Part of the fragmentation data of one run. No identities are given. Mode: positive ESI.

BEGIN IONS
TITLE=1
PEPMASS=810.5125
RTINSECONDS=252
111.115 69
117.090 83
133.096 69
146.910 62
205.047 75
312.133 65
331.117 90
335.192 89
375.892 75
377.110 64
406.122 66
417.057 95
430.309 69
446.169 81
473.171 70
512.086 73
537.802 69
563.146 97
584.363 74
609.166 95
644.314 90
667.964 74
702.224 100
717.965 73
727.279 89
743.318 84
762.644 64
808.481 84
END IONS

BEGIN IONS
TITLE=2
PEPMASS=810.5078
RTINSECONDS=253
133.086 70
161.118 81
163.037 59
243.106 58
271.097 67
276.132 54
290.909 76
313.108 61
325.043 57
353.108 57
357.130 67
371.145 55
489.714 57
490.147 64
508.583 89
536.717 90
540.450 58
580.284 86
585.288 90
644.937 57
663.138 62
682.844 64
689.342 77
723.407 79
745.689 71
772.565 100
781.921 64
791.852 55
END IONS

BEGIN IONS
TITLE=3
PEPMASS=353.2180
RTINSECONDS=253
115.083 61
194.898 10
206.935 73
219.155 74
226.772 100
241.135 46
247.125 55
251.009 41
252.114 52
269.919 88
277.079 58
314.885 70
326.928 38
335.136 70
335.186 63
351.212 71
END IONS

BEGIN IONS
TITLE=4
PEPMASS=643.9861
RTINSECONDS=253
81.069 47
107.070 46
129.079 54
133.084 100
147.113 57
166.090 67
167.021 54
191.065 52
193.069 40
227.133 39
268.919 53
309.161 40
329.182 44
348.094 52
404.125 59
409.272 42
417.151 64
459.356 43
471.473 46
547.458 49
548.178 41
557.154 39
558.389 51
572.721 52
589.503 43
595.318 39
610.973 53
625.026 58
END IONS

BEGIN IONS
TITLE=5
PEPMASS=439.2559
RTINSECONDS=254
103.075 100
109.101 44
119.085 76
127.109 34
129.092 38
133.083 33
147.106 46
165.098 44
180.113 51
180.935 36
203.114 33
208.125 35
217.124 32
268.162 35
268.838 34
283.127 37
290.914 27
298.164 30
306.180 26
327.302 28
331.174 28
359.184 39
387.252 42
421.009 46
421.398 35
428.451 40
437.205 30
439.259 39
END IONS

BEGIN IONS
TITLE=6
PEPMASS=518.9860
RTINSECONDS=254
95.045 44
104.069 44
125.104 52
125.119 46
205.135 44
209.151 64
218.100 56
243.168 58
245.108 49
256.968 47
261.082 44
263.187 57
272.117 46
293.170 47
351.205 48
364.116 53
374.064 49
389.196 55
404.363 44
404.495 54
433.937 67
447.468 44
498.989 43
501.279 45
507.495 100
510.010 56
516.373 83
517.311 76
END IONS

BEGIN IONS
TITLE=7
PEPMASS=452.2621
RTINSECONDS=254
102.068 38
103.074 100
104.077 26
117.090 26
131.065 23
133.084 28
139.113 21
147.099 98
161.121 32
177.110 53
189.132 28
191.125 43
203.061 22
204.078 32
217.118 23
221.134 39
234.154 23
235.155 25
246.139 29
307.183 25
311.065 24
311.124 21
317.174 21
321.106 32
336.185 30
407.380 29
436.310 32
450.261 38
END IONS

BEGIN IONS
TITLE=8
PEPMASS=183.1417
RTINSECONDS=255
84.960 20
89.116 4
91.945 6
93.066 23
111.115 34
112.118 16
138.127 100
141.961 22
142.955 12
148.971 19
156.139 43
156.159 24
159.968 24
165.052 8
165.137 74
178.176 7
END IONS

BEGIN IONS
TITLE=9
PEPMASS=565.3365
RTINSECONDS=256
89.056 38
133.087 25
175.097 25
177.112 27
225.139 27
249.150 33
259.088 25
262.094 34
283.095 38
325.159 38
333.849 24
351.158 33
359.219 31
363.971 24
364.932 31
377.121 32
434.855 24
435.828 32
447.854 28
470.164 27
499.201 27
505.145 27
547.347 25
549.295 35
555.953 49
563.211 26
563.264 44
563.337 100
END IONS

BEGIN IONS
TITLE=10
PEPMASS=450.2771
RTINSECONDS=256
103.077 100
115.958 61
133.086 95
143.102 77
147.121 56
165.050 60
181.090 57
227.130 64
247.128 65
266.149 77
269.219 57
283.006 52
293.160 50
307.176 70
312.823 61
312.929 50
323.228 65
333.166 52
348.174 58
368.156 57
394.751 62
415.225 95
419.243 87
420.244 63
430.842 51
439.308 62
448.260 96
448.762 67
END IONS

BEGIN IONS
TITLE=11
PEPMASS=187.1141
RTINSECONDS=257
97.996 66
119.084 39
127.165 11
173.117 100
181.129 69
END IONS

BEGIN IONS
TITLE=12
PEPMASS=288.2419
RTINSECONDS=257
80.948 23
105.067 37
154.087 27
197.210 17
217.139 13
223.197 18
232.205 7
240.923 28
247.068 30
252.230 100
253.232 27
253.297 6
254.021 3
255.233 15
256.878 15
259.292 6
261.046 22
265.915 22
269.200 22
270.237 37
286.295 28
END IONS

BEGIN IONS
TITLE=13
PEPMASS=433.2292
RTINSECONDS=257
122.103 13
125.098 12
143.092 15
147.098 13
148.122 18
171.093 14
177.114 20
189.113 27
199.213 13
208.075 21
227.129 62
245.137 100
246.144 30
247.139 13
251.117 13
253.167 21
263.152 17
323.191 12
334.085 13
341.211 15
374.867 14
385.133 12
397.236 27
398.251 22
404.907 13
415.227 56
416.241 27
431.238 24
END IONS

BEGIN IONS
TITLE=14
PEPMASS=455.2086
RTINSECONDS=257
103.071 97
110.068 43
147.098 88
148.112 60
159.115 49
166.117 52
173.093 66
177.113 88
202.109 54
208.066 72
235.163 72
283.175 55
293.116 58
330.888 46
340.888 58
352.865 50
360.254 66
361.878 54
379.151 46
384.210 48
401.180 62
402.252 63
409.325 44
424.169 46
437.285 44
453.203 44
453.236 50
453.278 100
END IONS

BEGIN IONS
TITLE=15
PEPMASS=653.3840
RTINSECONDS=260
103.079 40
159.116 41
177.108 38
195.891 48
243.116 50
255.059 44
279.164 41
307.125 42
377.204 48
393.223 39
409.747 43
412.176 40
415.138 50
425.349 44
488.802 52
505.842 41
521.180 43
527.807 37
539.236 44
545.791 42
554.625 41
596.332 37
597.338 38
615.121 48
650.452 54
651.401 100
651.479 39
651.692 37
END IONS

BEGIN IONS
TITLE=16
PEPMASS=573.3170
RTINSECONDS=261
101.056 38
103.074 100
111.072 29
147.101 62
177.110 32
187.113 29
239.155 37
243.121 28
244.154 32
290.150 32
309.875 39
310.080 39
312.194 39
316.856 33
382.109 33
401.205 33
405.841 35
407.176 37
488.799 31
490.310 31
518.134 33
564.094 39
567.291 32
570.332 38
570.823 47
570.863 56
571.293 33
571.348 65
END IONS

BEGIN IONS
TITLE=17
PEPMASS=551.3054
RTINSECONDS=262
91.052 27
104.090 21
117.089 22
133.085 100
152.057 26
161.119 28
183.063 20
191.143 21
202.997 26
206.137 21
282.121 24
289.103 21
291.049 30
306.947 25
308.162 24
377.853 25
420.798 30
435.226 34
443.030 21
449.538 25
461.288 23
475.016 23
487.652 34
513.069 27
526.977 32
538.994 21
548.839 30
549.306 33
END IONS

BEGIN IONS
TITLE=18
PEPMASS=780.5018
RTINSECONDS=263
89.058 27
103.075 100
117.093 33
131.106 29
151.100 29
161.061 40
161.119 27
167.003 31
177.090 26
177.115 48
178.093 24
181.062 29
191.071 40
283.147 25
307.212 26
316.846 30
415.118 30
416.136 28
461.105 26
480.195 24
502.792 25
575.020 27
585.972 42
588.738 32
602.191 31
723.226 27
756.929 29
778.534 38
END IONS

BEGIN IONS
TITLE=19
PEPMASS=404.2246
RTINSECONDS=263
103.075 100
104.077 79
153.060 56
156.138 51
158.087 51
180.114 50
185.087 53
197.129 39
221.074 47
227.120 39
231.121 61
243.120 54
254.144 60
263.055 44
271.148 42
279.333 54
286.182 53
317.155 47
320.886 64
333.203 51
334.211 49
354.169 43
368.905 45
392.239 39
393.466 40
402.232 49
402.392 52
END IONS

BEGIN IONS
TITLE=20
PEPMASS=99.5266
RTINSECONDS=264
79.016 50
81.014 37
88.023 100
91.025 45
97.026 54
END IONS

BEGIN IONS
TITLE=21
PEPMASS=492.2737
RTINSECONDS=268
89.057 27
103.075 65
117.089 100
133.083 44
147.108 26
148.104 20
161.116 31
177.109 21
180.108 42
191.125 23
199.096 36
206.122 15
231.123 19
253.160 27
257.772 16
259.125 15
265.165 15
271.146 17
279.195 15
283.184 17
290.178 22
333.197 22
489.282 32
489.779 43
489.826 30
489.882 16
END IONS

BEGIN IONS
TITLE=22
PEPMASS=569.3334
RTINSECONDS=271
89.058 16
103.075 100
117.091 48
131.108 9
133.083 20
147.099 37
161.114 19
177.112 23
191.126 17
196.114 7
205.142 10
217.077 6
219.161 8
224.135 10
229.142 8
235.153 9
236.162 6
246.142 10
259.152 7
297.188 13
327.202 12
374.809 8
421.927 7
433.243 12
491.277 8
532.011 7
535.834 7
566.317 9
END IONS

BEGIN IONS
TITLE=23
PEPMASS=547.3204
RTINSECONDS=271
89.059 41
103.075 100
117.091 54
133.087 61
147.103 80
161.113 20
189.125 22
190.958 17
191.126 24
224.130 36
244.157 18
253.159 27
315.166 17
341.215 19
385.239 18
407.248 15
409.357 20
416.275 18
419.863 16
444.275 16
455.250 17
459.372 18
479.276 17
526.987 16
544.323 18
545.325 18
545.792 17
547.326 16
END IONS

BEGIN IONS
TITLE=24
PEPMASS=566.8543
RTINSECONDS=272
89.059 37
102.065 9
103.074 100
104.077 12
117.089 45
118.094 8
128.086 8
129.097 9
130.091 8
133.085 44
134.091 8
143.108 8
147.102 43
161.115 24
168.106 8
177.112 24
191.129 20
205.142 15
222.124 11
235.147 16
251.179 10
282.193 9
355.231 9
363.209 11
371.241 8
373.209 11
389.212 9
565.332 66
END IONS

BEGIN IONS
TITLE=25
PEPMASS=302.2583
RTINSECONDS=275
93.062 4
99.081 5
113.057 16
119.085 8
135.123 4
143.105 6
170.197 7
200.200 4
200.961 4
224.890 6
226.218 4
231.060 7
236.237 11
237.248 4
246.222 9
247.015 4
247.140 6
248.231 4
266.246 100
267.248 20
267.296 3
269.920 4
273.125 7
274.838 3
284.255 13
285.262 14
287.003 4
296.095 6
END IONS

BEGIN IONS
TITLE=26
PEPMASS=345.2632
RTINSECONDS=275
133.096 7
146.080 3
206.189 7
217.076 9
226.216 100
226.852 3
227.222 15
237.106 8
272.893 4
273.147 7
287.195 6
289.895 2
313.099 6
315.909 6
319.891 8
336.365 2
343.184 9
END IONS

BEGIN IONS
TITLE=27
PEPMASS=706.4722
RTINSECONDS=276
87.095 37
99.078 33
103.076 80
117.089 37
133.084 52
147.097 38
161.116 100
164.076 26
184.132 26
193.084 29
242.027 29
245.134 30
278.214 33
345.804 34
413.279 29
437.215 27
484.247 34
586.772 27
601.780 35
606.034 32
626.077 37
631.868 39
637.303 32
637.404 31
644.022 42
647.422 27
655.413 27
692.363 31
END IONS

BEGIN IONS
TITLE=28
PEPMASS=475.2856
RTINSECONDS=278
89.058 18
103.074 100
104.078 8
117.091 32
118.095 11
133.085 32
147.100 43
161.118 30
165.105 8
173.116 8
175.097 10
177.113 16
187.115 11
191.128 14
210.109 7
213.106 9
229.068 8
235.148 12
247.088 6
253.151 11
285.167 7
297.189 9
341.231 6
381.249 7
389.210 7
433.240 9
447.254 7
END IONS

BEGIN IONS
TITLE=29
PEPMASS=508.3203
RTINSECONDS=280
87.078 8
103.074 100
117.089 81
131.108 10
133.085 91
147.101 67
155.096 8
161.116 15
175.099 9
177.109 30
178.111 7
185.108 7
191.126 18
199.092 10
205.142 9
209.126 10
219.155 8
235.152 17
265.169 14
318.858 7
367.225 7
414.231 7
435.282 7
441.267 7
498.485 10
505.296 12
506.311 28
506.810 7
END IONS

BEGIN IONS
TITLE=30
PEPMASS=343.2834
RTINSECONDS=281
163.029 4
184.096 4
202.110 3
217.125 3
229.069 3
239.063 3
240.232 100
240.273 3
241.238 14
255.101 5
259.108 5
270.142 5
275.076 4
289.878 3
290.113 4
290.920 3
291.136 2
294.295 4
302.101 2
329.155 2
333.764 2
336.988 3
339.401 3
END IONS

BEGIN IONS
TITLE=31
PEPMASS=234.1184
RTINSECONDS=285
137.880 63
158.047 58
184.934 9
197.125 90
204.001 62
204.916 19
212.975 38
214.116 39
214.973 41
219.064 59
222.008 62
223.003 17
223.122 86
225.131 100
226.147 52
232.126 72
END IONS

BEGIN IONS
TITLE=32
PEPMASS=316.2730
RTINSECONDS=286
95.084 3
123.116 3
149.057 3
250.252 13
251.255 3
262.260 2
278.249 6
280.262 100
281.264 24
282.272 2
298.273 29
299.268 4
END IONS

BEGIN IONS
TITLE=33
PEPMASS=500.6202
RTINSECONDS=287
89.060 32
95.008 30
103.074 88
117.088 88
118.088 38
133.084 100
138.096 39
147.098 46
177.111 35
178.118 44
191.126 74
217.127 37
221.137 35
231.157 39
234.897 34
260.918 41
283.181 35
293.839 51
298.982 34
299.166 42
305.177 37
360.897 31
387.234 31
404.949 37
448.763 57
453.974 36
465.034 38
466.798 35
END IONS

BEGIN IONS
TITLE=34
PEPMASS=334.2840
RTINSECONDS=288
84.045 16
97.098 14
120.066 11
149.067 8
177.085 10
198.229 11
214.914 13
227.058 7
237.225 20
251.247 11
254.178 8
262.255 8
268.266 8
269.021 9
272.102 9
274.015 10
279.225 7
280.243 10
281.268 8
292.883 14
297.232 13
298.269 35
302.188 8
307.895 9
315.182 12
316.283 100
317.280 8
326.160 12
END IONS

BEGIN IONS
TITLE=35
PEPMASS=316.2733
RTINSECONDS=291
112.076 3
197.186 9
214.219 4
222.926 2
248.240 4
249.047 2
249.243 3
250.124 2
250.252 19
251.256 2
260.237 3
261.242 2
262.253 4
263.236 4
278.247 6
280.262 100
281.267 25
298.273 22
END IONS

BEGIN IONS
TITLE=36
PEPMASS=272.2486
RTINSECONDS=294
81.068 3
99.116 3
104.071 10
109.097 2
183.175 3
189.007 2
195.921 2
213.933 3
224.023 2
225.235 3
232.934 3
236.236 3
245.038 2
252.966 3
254.248 100
254.286 6
255.246 26
256.247 3
265.083 2
265.146 2
268.917 3
END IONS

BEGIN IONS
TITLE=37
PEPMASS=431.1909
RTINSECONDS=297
81.031 13
103.076 38
133.062 87
147.063 13
151.085 14
161.093 13
171.099 14
173.117 17
187.155 15
189.040 12
227.129 27
231.100 16
237.175 13
250.120 14
272.888 16
293.891 20
297.131 100
297.169 20
350.877 14
353.202 18
390.877 18
392.195 15
394.246 18
407.672 19
415.198 12
415.268 16
429.279 41
429.341 14
END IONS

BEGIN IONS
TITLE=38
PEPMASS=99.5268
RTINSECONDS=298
79.017 100
END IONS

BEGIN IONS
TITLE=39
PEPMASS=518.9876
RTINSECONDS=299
83.047 12
89.050 11
131.113 16
147.098 15
177.111 23
187.090 15
192.143 17
206.130 14
212.239 13
268.101 18
340.990 13
348.855 14
395.983 16
397.194 12
397.827 16
451.043 13
455.027 20
456.825 12
480.978 17
482.810 12
498.489 30
499.311 12
503.353 12
507.497 100
507.557 12
516.149 14
517.268 17
517.316 28
END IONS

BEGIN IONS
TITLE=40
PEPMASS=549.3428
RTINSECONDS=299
101.055 41
119.046 47
155.097 51
158.127 43
170.974 62
177.113 71
178.114 48
291.232 38
319.144 52
333.186 45
364.881 39
371.230 44
387.213 51
392.168 43
392.263 39
397.232 47
397.410 42
422.440 54
483.344 46
491.661 38
502.793 38
526.503 42
528.309 44
542.804 41
546.344 52
546.984 44
547.323 85
549.343 100
END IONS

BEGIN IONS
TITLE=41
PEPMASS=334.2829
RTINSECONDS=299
76.990 23
123.114 44
140.173 12
148.933 14
161.064 46
185.046 63
207.001 35
226.148 33
243.125 58
244.143 81
247.079 47
292.903 57
298.316 12
300.911 44
301.901 65
309.160 26
310.012 24
315.124 35
315.278 47
316.294 100
317.184 67
317.308 63
324.218 43
326.660 94
END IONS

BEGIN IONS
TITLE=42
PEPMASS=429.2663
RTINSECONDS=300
103.070 17
123.074 53
133.060 62
137.069 51
159.076 84
159.915 63
173.113 58
189.044 88
196.092 87
214.234 15
278.930 78
283.080 68
296.013 52
299.096 33
316.798 40
318.143 67
318.865 83
327.220 39
331.209 43
332.857 64
335.749 61
361.357 75
369.194 53
388.889 41
391.194 45
405.038 90
420.730 100
END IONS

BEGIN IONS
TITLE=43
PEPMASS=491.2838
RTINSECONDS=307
87.078 13
101.057 14
103.075 100
117.089 43
131.072 20
133.086 26
147.101 51
148.105 14
161.113 14
163.183 10
177.109 43
180.107 11
187.113 16
197.129 11
199.093 12
206.146 11
253.143 11
255.167 11
266.156 10
271.147 11
333.186 14
333.717 12
366.799 12
409.210 11
488.288 26
488.800 23
489.319 29
END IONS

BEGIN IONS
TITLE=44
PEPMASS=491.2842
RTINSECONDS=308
103.076 100
117.090 68
140.049 14
147.100 30
148.104 14
161.117 46
162.110 19
165.098 33
178.117 15
191.124 22
198.087 18
212.030 20
214.109 17
231.073 14
231.141 16
247.124 15
250.195 16
320.158 18
336.857 25
389.856 15
419.215 15
422.315 21
447.168 14
457.819 18
484.734 18
488.794 49
489.293 26
489.339 43
END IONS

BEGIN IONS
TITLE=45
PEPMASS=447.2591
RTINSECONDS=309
103.074 100
117.090 89
121.057 30
147.097 58
161.123 50
173.132 25
177.106 35
179.125 30
180.101 36
233.151 25
260.170 35
271.148 28
280.924 33
289.695 31
305.264 28
318.874 31
323.227 24
329.376 39
331.112 33
335.866 27
337.881 36
353.835 47
377.205 25
426.846 36
429.345 31
444.772 86
445.243 28
445.287 33
END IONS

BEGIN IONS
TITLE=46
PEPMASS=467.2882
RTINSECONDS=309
87.078 22
103.074 89
117.089 100
131.105 73
133.083 79
154.072 25
161.115 36
161.138 26
173.098 29
177.113 53
189.042 23
191.126 30
194.126 31
209.124 22
281.089 23
288.137 25
315.143 26
349.917 26
364.230 26
368.874 21
373.769 23
392.845 33
417.261 44
457.227 21
459.025 21
464.866 28
465.259 64
END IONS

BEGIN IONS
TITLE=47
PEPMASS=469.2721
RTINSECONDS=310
91.051 66
117.085 64
133.084 99
134.095 74
138.101 64
147.102 100
158.093 70
175.110 55
177.107 93
199.099 47
216.143 57
230.156 58
238.146 48
254.100 58
259.144 56
300.926 70
310.120 85
311.210 42
315.383 77
319.133 41
368.140 44
373.224 49
403.239 41
410.208 71
418.152 48
448.862 41
466.795 48
END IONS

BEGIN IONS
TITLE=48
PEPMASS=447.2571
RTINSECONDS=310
83.085 63
89.060 52
103.078 37
122.082 54
133.067 38
133.082 100
148.100 45
177.115 55
210.136 61
213.055 38
217.165 44
230.130 40
238.223 49
261.112 49
268.140 51
282.175 35
283.173 38
298.148 36
329.126 36
331.148 49
350.863 50
368.233 41
390.707 40
391.223 39
394.825 43
422.865 41
445.223 35
445.263 78
END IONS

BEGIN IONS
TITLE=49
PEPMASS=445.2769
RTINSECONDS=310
87.080 26
89.057 47
97.063 26
103.075 100
107.070 33
117.089 56
154.046 35
161.121 36
177.111 57
191.125 35
195.095 27
216.134 43
217.072 26
231.056 26
232.116 27
249.180 32
251.079 25
255.068 29
264.841 29
278.122 35
283.182 28
297.132 40
307.244 30
317.181 34
323.124 31
397.161 26
401.240 32
428.850 62
END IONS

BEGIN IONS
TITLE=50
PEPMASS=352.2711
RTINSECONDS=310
81.070 74
95.081 61
115.955 55
137.095 56
148.063 100
159.026 70
160.098 64
231.212 39
256.764 41
275.001 48
281.245 42
297.153 55
304.890 68
318.898 65
331.211 47
333.229 83
350.378 66
END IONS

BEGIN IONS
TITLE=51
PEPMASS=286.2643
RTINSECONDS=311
95.089 3
102.053 3
107.094 3
151.144 2
238.249 3
245.089 4
250.251 7
268.263 100
269.267 12
END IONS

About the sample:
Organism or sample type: Homo sapiens
Acquired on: maXis
Material: facial skin swab
Extract: ethanol-water 1:1
Method: C18 reverse phase, ESI positive, maXis
Clinical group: healthy
Project: Shiseido skin samples
Tags: skin, beauty products
MassIVE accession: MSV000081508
